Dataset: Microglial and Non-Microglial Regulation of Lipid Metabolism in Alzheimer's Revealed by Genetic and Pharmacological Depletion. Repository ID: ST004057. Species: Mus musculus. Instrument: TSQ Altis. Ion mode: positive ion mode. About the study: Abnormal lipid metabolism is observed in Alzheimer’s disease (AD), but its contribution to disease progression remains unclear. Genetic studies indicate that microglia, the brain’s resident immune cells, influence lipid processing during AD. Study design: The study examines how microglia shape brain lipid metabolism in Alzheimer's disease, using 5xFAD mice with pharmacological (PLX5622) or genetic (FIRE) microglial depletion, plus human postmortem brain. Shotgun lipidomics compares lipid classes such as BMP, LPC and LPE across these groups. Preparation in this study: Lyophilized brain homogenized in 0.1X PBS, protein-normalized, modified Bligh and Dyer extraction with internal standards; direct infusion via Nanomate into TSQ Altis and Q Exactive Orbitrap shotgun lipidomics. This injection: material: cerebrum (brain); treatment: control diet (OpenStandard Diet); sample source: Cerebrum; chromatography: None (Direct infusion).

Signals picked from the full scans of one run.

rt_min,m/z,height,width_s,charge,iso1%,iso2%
6.23,977.8,1.6e5,9,-,-,-
6.24,916.3,2.0e5,4,-,-,-
6.24,988.7,1.7e5,11,-,-,-
6.25,963.0,1.8e5,18,-,-,-
6.25,909.2,1.8e5,11,-,-,-
6.25,860.9,1.5e5,6,-,-,-
6.27,642.2,1.5e5,14,-,-,-
6.28,989.4,2.0e5,35,-,-,-
6.28,907.3,1.9e5,9,-,-,-
6.28,649.9,1.7e5,22,-,-,-
6.28,706.0,1.6e5,18,-,-,-
6.29,936.3,2.0e5,11,-,-,-
6.29,655.1,1.2e5,4,-,-,-
6.31,979.4,1.9e5,7,-,-,-
6.31,902.0,1.9e5,12,-,-,-
6.31,703.0,1.8e5,11,-,-,-
6.32,668.7,1.4e5,8,-,-,-
6.33,924.9,1.8e5,9,-,-,-
6.33,994.4,1.7e5,12,-,-,-
6.33,863.3,1.6e5,4,-,-,-
6.33,650.7,1.5e5,3,-,-,-
6.33,684.2,1.2e5,6,-,-,-
6.35,929.0,1.9e5,15,-,-,-
6.35,960.1,1.6e5,4,-,-,-
6.36,908.2,2.0e5,11,-,-,-
6.36,933.1,1.9e5,7,-,-,-
6.37,626.3,1.9e5,32,-,-,-
6.37,980.8,1.9e5,42,-,-,-
6.37,607.0,1.9e5,9,-,-,-
6.37,625.1,1.8e5,6,-,-,-
6.37,861.3,1.5e5,5,-,-,-
6.39,942.3,2.0e5,10,-,-,-
6.39,977.9,2.0e5,19,-,-,-
6.40,964.0,1.8e5,12,-,-,-
6.41,611.0,2.0e5,25,-,-,-
6.41,853.2,1.8e5,4,-,-,-
6.43,965.3,1.9e5,22,-,-,-
6.44,988.4,1.9e5,19,-,-,-
6.44,901.1,1.7e5,6,-,-,-
6.45,977.1,1.8e5,11,1,97,-
